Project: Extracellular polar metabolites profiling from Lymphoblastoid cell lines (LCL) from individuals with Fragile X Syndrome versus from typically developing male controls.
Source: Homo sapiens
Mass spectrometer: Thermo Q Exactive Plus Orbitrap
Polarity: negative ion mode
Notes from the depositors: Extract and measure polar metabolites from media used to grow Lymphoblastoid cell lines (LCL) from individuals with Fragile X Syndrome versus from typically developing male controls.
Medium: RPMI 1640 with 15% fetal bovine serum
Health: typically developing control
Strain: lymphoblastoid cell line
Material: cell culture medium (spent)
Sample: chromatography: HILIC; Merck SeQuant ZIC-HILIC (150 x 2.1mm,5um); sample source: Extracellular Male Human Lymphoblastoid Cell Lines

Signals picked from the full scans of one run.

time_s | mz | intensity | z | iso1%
408 | 193.072 | 8.1e4 | - | -
408 | 94.040 | 7.9e4 | - | -
408 | 218.068 | 7.7e4 | - | -
408 | 218.104 | 7.5e4 | - | -
408 | 217.073 | 7.2e4 | - | -
408 | 114.050 | 6.8e4 | - | -
408 | 182.056 | 6.5e4 | - | -
408 | 167.057 | 6.4e4 | - | -
408 | 189.041 | 6.3e4 | - | -
408 | 119.035 | 6.1e4 | - | -
408 | 123.030 | 6.0e4 | - | -
408 | 168.040 | 5.9e4 | - | -
408 | 147.055 | 5.5e4 | - | -
408 | 174.041 | 5.4e4 | - | -
408 | 106.036 | 5.0e4 | - | -
408 | 112.050 | 4.9e4 | - | -
408 | 108.044 | 4.9e4 | - | -
408 | 156.894 | 4.9e4 | - | -
408 | 160.070 | 4.8e4 | - | -
409 | 195.905 | 4.2e5 | 1 | 8
409 | 115.919 | 3.7e5 | - | -
409 | 272.883 | 2.4e5 | - | -
409 | 76.003 | 1.3e5 | - | -
409 | 196.903 | 1.2e5 | - | -
409 | 169.097 | 1.1e5 | - | -
409 | 229.084 | 1.0e5 | - | -
409 | 127.050 | 9.3e4 | - | -
409 | 98.035 | 8.9e4 | - | -
409 | 92.032 | 6.8e4 | - | -
409 | 220.083 | 6.5e4 | - | -
409 | 79.029 | 5.5e4 | - | -
409 | 273.883 | 5.4e4 | - | -
409 | 214.965 | 5.1e4 | - | -
409 | 215.068 | 5.0e4 | - | -
409 | 116.034 | 4.8e4 | - | -
411 | 100.932 | 3.7e5 | - | -
411 | 173.056 | 1.2e5 | - | -
411 | 150.055 | 6.1e4 | - | -
411 | 101.932 | 4.9e4 | - | -
412 | 217.991 | 4.6e5 | - | -
412 | 249.981 | 2.8e5 | - | -
412 | 279.992 | 1.6e5 | - | -
412 | 391.155 | 1.0e5 | 1 | 18
412 | 253.997 | 9.9e4 | - | -
412 | 119.049 | 8.1e4 | - | -
412 | 351.050 | 6.5e4 | - | -
412 | 354.960 | 5.7e4 | 1 | 18
412 | 251.986 | 5.5e4 | - | -
412 | 272.982 | 5.3e4 | - | -
412 | 237.002 | 5.1e4 | - | -
412 | 233.984 | 4.9e4 | - | -
412 | 181.063 | 4.7e4 | - | -
414 | 300.040 | 2.4e5 | - | -
414 | 405.104 | 1.8e5 | 1 | 22
414 | 265.074 | 1.7e5 | 1 | 10
414 | 163.039 | 1.4e5 | - | -
414 | 354.032 | 1.4e5 | 1 | 19
414 | 333.012 | 1.3e5 | 1 | 11
414 | 255.035 | 1.2e5 | - | -
414 | 187.108 | 9.3e4 | - | -
414 | 332.135 | 9.0e4 | 1 | 31
414 | 586.180 | 8.7e4 | 1 | 34
414 | 77.968 | 8.1e4 | - | -
414 | 156.077 | 7.6e4 | - | -
414 | 319.984 | 6.4e4 | - | -
414 | 253.055 | 5.9e4 | - | -
414 | 309.100 | 5.7e4 | - | -
415 | 311.116 | 3.3e5 | 1 | 18
415 | 276.983 | 2.7e5 | 1 | 11
415 | 170.996 | 2.7e5 | - | -
415 | 134.060 | 7.9e4 | - | -
415 | 275.987 | 7.8e4 | - | -
415 | 399.096 | 6.5e4 | 1 | 38
415 | 266.048 | 6.2e4 | - | -
417 | 211.073 | 1.5e5 | - | -
417 | 199.062 | 1.3e5 | - | -
417 | 283.069 | 1.2e5 | 1 | 18
417 | 227.105 | 1.1e5 | - | -
417 | 241.084 | 1.1e5 | - | -
417 | 212.057 | 9.7e4 | - | -
417 | 310.119 | 9.6e4 | - | -
417 | 215.093 | 9.0e4 | - | -
417 | 154.061 | 7.8e4 | - | -
417 | 187.073 | 7.7e4 | - | -
417 | 217.072 | 7.0e4 | - | -
417 | 147.055 | 6.8e4 | - | -
417 | 190.061 | 6.6e4 | - | -
417 | 146.046 | 6.6e4 | - | -
417 | 115.029 | 6.2e4 | - | -
417 | 155.045 | 6.2e4 | - | -
417 | 182.070 | 6.0e4 | - | -
417 | 197.082 | 6.0e4 | - | -
417 | 104.024 | 5.8e4 | - | -
417 | 108.032 | 5.7e4 | - | -
417 | 149.054 | 5.3e4 | - | -
417 | 106.043 | 4.9e4 | - | -
417 | 148.039 | 4.8e4 | - | -
418 | 129.091 | 1.7e5 | - | -
418 | 88.039 | 1.3e5 | - | -
418 | 154.086 | 8.1e4 | - | -
